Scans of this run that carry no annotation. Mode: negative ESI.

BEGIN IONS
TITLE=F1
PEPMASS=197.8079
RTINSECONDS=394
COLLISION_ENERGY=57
61.988 21
104.918 27
160.842 332
162.839 999
191.178 19
197.808 674
END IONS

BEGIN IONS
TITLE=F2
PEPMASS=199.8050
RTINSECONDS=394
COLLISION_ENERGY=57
64.021 11
104.846 12
104.919 12
162.798 16
162.816 19
162.839 999
162.873 21
164.836 954
199.805 978
END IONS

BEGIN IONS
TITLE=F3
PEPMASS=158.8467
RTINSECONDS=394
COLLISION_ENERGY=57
55.501 17
71.643 18
97.067 16
125.690 18
158.847 999
END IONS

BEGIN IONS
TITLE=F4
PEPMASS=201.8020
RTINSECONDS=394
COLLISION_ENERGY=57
78.047 28
79.894 29
104.920 37
164.836 999
166.833 338
184.877 66
201.802 788
END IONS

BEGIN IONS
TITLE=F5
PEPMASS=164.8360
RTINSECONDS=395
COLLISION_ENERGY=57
164.804 6
164.810 9
164.836 999
164.872 14
END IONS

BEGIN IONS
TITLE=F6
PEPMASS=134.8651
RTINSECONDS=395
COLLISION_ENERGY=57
57.027 19
68.091 16
94.043 15
99.926 77
116.081 16
134.865 999
END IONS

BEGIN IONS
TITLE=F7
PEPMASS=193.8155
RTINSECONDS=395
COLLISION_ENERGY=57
59.220 16
60.610 17
62.732 19
77.225 18
82.854 16
109.287 20
111.356 18
118.443 26
130.260 17
158.847 999
174.071 16
193.815 524
END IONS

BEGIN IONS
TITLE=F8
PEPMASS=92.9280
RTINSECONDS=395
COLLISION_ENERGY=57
71.087 87
92.928 999
END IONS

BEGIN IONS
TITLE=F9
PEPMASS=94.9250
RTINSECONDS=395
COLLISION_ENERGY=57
76.970 151
87.034 124
90.893 134
94.925 999
END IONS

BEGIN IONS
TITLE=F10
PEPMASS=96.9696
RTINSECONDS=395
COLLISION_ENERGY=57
78.959 999
96.970 118
END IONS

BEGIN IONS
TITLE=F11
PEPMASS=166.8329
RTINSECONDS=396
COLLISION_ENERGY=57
78.959 37
112.854 17
132.867 32
166.833 999
END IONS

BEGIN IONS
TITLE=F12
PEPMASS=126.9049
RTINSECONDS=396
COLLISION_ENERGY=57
73.992 14
76.077 14
126.905 999
END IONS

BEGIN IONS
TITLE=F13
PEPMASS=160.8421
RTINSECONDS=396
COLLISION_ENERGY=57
160.799 10
160.842 999
160.876 17
END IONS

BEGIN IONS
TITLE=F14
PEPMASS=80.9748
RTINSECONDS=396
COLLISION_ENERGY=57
58.080 963
60.807 999
70.818 950
END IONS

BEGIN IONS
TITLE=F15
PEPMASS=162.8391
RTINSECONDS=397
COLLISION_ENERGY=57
162.806 17
162.839 999
162.881 15
END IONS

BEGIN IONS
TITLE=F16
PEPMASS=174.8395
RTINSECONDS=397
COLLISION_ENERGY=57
78.959 999
154.948 40
174.840 353
END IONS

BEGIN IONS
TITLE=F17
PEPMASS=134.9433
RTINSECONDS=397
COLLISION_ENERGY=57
65.999 108
78.959 203
96.969 458
99.926 999
END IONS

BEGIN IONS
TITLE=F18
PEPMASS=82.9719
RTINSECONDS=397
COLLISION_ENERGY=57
51.239 882
55.612 851
66.140 999
END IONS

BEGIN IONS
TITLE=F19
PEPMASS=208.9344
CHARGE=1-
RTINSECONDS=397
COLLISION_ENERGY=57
57.016 696
61.980 999
69.902 796
151.176 755
END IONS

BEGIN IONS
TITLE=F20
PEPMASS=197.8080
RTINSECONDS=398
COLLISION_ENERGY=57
160.842 364
162.839 999
162.878 14
197.808 850
END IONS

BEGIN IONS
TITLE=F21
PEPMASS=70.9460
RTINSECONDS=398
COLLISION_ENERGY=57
58.690 999
END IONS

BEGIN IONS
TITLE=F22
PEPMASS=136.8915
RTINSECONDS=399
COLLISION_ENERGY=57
83.992 37
93.034 59
99.926 150
136.892 999
END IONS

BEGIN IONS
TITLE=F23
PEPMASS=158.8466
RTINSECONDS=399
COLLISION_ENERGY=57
61.576 21
63.284 18
104.806 17
127.777 19
158.847 999
END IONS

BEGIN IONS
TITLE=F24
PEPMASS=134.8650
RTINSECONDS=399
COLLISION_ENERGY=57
78.959 30
88.010 22
96.970 39
99.926 256
125.124 24
134.865 999
END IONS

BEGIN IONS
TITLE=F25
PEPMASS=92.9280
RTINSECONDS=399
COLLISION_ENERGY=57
59.124 202
63.739 208
92.928 999
END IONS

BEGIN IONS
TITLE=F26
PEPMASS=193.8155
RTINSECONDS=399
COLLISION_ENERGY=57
51.191 33
70.946 66
118.451 46
128.467 40
133.667 43
158.847 999
193.815 589
END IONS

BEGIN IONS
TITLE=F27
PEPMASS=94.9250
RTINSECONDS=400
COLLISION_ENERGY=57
63.844 349
72.316 343
75.806 339
94.925 999
END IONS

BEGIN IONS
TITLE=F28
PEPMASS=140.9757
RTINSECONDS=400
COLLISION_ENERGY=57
70.946 999
120.233 342
END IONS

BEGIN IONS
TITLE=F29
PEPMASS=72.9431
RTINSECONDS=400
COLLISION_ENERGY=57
51.317 962
51.631 999
END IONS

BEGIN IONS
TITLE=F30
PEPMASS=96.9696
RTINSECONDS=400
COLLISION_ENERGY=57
78.959 999
96.970 126
END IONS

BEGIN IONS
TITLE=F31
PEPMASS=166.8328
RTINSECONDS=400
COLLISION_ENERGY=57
86.877 43
121.948 53
145.512 53
166.833 999
END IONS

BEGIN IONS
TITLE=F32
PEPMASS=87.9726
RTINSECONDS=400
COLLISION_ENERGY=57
51.355 999
END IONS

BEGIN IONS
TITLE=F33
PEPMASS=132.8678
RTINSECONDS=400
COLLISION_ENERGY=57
54.982 23
78.959 54
96.970 96
99.926 34
104.917 29
115.921 163
132.868 999
END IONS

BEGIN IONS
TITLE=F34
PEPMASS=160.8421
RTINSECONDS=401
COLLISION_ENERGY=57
160.809 20
160.842 999
160.884 14
END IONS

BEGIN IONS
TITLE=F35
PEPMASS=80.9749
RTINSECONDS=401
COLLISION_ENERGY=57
60.994 999
65.132 894
END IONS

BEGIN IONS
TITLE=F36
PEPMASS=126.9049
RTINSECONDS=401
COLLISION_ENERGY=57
65.278 16
83.602 19
92.374 17
126.905 999
END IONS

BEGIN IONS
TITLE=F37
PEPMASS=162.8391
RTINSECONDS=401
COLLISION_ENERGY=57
162.795 9
162.808 5
162.814 9
162.839 999
162.873 16
END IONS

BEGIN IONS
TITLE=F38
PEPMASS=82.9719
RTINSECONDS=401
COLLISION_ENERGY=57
54.275 829
58.167 916
62.400 891
62.767 999
END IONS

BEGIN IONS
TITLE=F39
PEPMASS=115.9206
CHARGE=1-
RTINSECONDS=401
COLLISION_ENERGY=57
56.133 67
62.471 54
75.708 55
80.534 63
99.926 747
115.921 999
END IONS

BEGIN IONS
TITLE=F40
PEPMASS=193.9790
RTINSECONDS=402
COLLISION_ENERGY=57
70.946 222
80.075 56
87.973 123
93.110 62
158.847 999
END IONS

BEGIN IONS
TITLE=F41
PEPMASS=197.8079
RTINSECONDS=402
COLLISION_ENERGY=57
160.842 335
162.806 16
162.839 999
162.881 16
197.808 923
END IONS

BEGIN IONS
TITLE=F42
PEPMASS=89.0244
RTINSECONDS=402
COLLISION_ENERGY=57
60.443 54
89.024 999
END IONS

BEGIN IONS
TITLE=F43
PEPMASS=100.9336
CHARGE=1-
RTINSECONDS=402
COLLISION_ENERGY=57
61.424 481
64.467 479
84.806 529
98.389 539
100.934 999
END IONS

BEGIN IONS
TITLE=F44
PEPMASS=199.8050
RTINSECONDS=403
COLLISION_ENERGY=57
84.992 10
162.805 14
162.839 930
162.880 14
164.813 16
164.836 880
199.805 999
END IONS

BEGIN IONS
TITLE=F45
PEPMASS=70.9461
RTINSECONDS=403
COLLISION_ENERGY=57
55.735 716
56.559 737
70.946 999
END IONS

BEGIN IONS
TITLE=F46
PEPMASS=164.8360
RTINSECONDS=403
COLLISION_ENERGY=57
164.792 9
164.836 999
164.874 14
END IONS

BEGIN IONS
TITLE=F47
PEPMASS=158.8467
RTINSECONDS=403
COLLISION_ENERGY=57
58.002 33
71.951 36
154.700 43
158.847 999
END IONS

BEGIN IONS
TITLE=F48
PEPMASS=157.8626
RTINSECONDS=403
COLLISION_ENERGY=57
60.421 44
64.196 45
95.596 43
125.461 47
157.863 999
END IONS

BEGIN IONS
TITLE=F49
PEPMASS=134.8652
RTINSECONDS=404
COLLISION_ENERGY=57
97.931 22
99.926 999
134.866 328
END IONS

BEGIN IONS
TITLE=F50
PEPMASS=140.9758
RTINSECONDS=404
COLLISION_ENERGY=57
70.946 999
123.891 374
134.760 372
END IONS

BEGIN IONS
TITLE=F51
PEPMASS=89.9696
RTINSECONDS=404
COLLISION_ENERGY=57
52.047 828
54.057 977
63.966 911
63.973 810
65.022 763
65.908 751
67.051 810
70.072 850
70.083 860
70.884 749
70.889 837
77.009 867
81.007 999
81.013 846
END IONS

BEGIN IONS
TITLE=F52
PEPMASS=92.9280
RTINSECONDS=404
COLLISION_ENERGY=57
53.262 455
63.400 490
73.264 402
92.928 999
END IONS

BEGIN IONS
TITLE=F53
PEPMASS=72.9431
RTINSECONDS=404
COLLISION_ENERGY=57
68.371 980
68.575 999
END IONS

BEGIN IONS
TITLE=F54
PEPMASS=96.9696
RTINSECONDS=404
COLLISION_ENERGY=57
78.959 999
93.054 14
96.970 96
END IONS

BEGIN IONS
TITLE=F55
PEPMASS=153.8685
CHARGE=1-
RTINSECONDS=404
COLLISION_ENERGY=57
118.900 48
153.869 999
END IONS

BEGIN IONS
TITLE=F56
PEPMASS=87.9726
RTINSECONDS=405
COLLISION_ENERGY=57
65.167 999
74.858 903
END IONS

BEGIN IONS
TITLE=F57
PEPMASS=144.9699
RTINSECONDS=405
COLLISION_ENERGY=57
52.346 111
80.578 136
83.239 135
99.926 145
115.921 999
END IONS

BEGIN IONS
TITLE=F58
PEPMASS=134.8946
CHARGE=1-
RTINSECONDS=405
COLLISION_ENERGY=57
99.926 200
134.895 999
END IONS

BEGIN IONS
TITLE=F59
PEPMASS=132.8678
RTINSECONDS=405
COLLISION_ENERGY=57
52.973 14
96.970 20
97.931 77
99.926 141
100.933 30
115.895 19
115.921 999
132.868 317
END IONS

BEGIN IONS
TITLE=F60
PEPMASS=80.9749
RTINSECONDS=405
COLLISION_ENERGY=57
52.830 999
65.577 767
66.165 856
END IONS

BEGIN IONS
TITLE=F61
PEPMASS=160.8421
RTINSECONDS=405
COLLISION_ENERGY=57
160.803 15
160.842 999
160.867 7
160.874 14
END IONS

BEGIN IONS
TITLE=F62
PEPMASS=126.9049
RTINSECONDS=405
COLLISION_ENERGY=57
55.961 14
126.905 999
END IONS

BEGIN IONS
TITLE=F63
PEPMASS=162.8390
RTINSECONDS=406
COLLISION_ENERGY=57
162.805 16
162.839 999
162.883 7
END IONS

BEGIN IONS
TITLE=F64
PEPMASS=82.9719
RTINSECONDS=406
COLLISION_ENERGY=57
51.502 929
56.147 999
END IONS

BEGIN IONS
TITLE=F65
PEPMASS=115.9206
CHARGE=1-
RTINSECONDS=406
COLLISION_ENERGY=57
62.315 16
65.605 19
93.588 26
99.926 852
105.441 18
115.921 999
END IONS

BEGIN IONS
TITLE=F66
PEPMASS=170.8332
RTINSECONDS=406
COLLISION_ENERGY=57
64.748 17
126.881 62
130.611 19
170.833 999
END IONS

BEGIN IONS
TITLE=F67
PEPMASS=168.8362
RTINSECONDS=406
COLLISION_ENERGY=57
76.937 28
81.507 23
93.714 23
97.317 23
118.453 26
132.297 28
168.836 999
END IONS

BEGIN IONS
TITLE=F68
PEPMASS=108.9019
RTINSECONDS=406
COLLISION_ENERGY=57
60.963 413
64.154 400
65.371 404
72.575 455
86.018 464
108.902 999
END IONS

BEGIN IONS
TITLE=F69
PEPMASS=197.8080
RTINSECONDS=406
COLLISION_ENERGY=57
160.842 377
162.801 13
162.839 999
162.871 10
197.808 674
END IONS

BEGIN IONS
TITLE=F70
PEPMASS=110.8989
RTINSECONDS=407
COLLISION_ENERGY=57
110.899 999
111.163 312
END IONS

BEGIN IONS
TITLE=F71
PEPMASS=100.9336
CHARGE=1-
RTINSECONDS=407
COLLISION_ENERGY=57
85.429 155
92.635 173
100.934 999
END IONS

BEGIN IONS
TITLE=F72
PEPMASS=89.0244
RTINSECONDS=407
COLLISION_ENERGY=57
65.488 57
89.024 999
END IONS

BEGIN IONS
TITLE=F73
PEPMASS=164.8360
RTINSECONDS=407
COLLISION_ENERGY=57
164.795 13
164.813 17
164.836 999
164.870 14
END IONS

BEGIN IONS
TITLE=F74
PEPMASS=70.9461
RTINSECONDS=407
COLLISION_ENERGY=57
69.805 621
70.946 999
END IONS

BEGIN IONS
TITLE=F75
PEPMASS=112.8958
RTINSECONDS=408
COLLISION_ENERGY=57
68.996 999
112.896 39
END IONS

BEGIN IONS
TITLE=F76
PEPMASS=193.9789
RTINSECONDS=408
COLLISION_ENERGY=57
70.946 185
87.973 134
134.821 88
158.847 999
END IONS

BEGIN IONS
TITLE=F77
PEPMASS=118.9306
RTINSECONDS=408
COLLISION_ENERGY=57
73.286 954
80.612 999
END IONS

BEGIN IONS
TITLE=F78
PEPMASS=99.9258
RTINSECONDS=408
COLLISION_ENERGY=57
52.595 18
99.926 999
END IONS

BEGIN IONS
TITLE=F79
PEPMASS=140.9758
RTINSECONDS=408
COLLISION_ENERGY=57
67.400 268
70.946 999
72.076 300
76.559 290
93.593 321
118.042 256
124.794 266
END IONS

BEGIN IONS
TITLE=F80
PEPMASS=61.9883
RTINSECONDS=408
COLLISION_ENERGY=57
61.988 999
END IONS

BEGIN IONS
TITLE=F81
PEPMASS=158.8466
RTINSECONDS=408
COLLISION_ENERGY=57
50.749 54
51.119 56
57.314 56
62.650 57
73.567 57
76.418 53
118.442 57
158.847 999
END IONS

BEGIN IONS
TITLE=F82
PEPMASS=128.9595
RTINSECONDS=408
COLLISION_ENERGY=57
67.198 899
72.260 999
80.216 831
111.636 966
END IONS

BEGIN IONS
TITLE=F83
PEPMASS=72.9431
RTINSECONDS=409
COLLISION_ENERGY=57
58.079 739
72.943 999
END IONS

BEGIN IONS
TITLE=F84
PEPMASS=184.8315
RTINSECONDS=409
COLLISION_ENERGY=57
50.682 62
58.741 54
59.195 57
91.337 72
108.902 600
110.899 999
116.364 60
129.352 54
134.767 53
137.169 55
149.655 56
154.693 65
179.409 58
END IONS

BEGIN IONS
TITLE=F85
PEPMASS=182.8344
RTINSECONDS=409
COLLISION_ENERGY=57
108.902 999
139.092 89
END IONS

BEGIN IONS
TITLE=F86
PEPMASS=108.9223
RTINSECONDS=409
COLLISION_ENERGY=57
53.514 728
73.154 719
93.586 999
END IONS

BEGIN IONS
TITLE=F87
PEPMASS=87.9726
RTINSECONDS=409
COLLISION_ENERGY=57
57.078 953
65.364 872
82.733 999
END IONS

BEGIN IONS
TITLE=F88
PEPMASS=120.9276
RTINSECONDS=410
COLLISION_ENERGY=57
60.298 905
64.633 861
65.022 899
83.725 893
88.389 884
102.716 987
117.040 999
END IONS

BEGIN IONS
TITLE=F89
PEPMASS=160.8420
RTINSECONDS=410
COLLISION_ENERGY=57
160.810 17
160.842 999
160.884 13
END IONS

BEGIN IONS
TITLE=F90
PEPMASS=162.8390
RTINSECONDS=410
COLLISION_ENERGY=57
118.992 7
162.839 999
END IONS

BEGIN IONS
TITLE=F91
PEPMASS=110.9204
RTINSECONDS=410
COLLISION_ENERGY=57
61.914 750
62.072 937
88.905 999
END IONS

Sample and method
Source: Homo sapiens; Rickettsia parkeri
Acquired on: Thermo Q Exactive HF hybrid Orbitrap
Study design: Human A549 lung cells were infected with the obligate intracellular bacterium Rickettsia parkeri or mock-infected, and analysed by metabolomics and lipidomics after 4 days. The aim was to find host metabolic pathways depleted in infected cells that match pathways predicted to be lost in Rickettsiaceae.
Treatment: Rickettsia parkeri infection
Strain: A549
Material: A549 cells
Time: 4 days
Sample: genotype: Rickettsia parkeri & human
Title: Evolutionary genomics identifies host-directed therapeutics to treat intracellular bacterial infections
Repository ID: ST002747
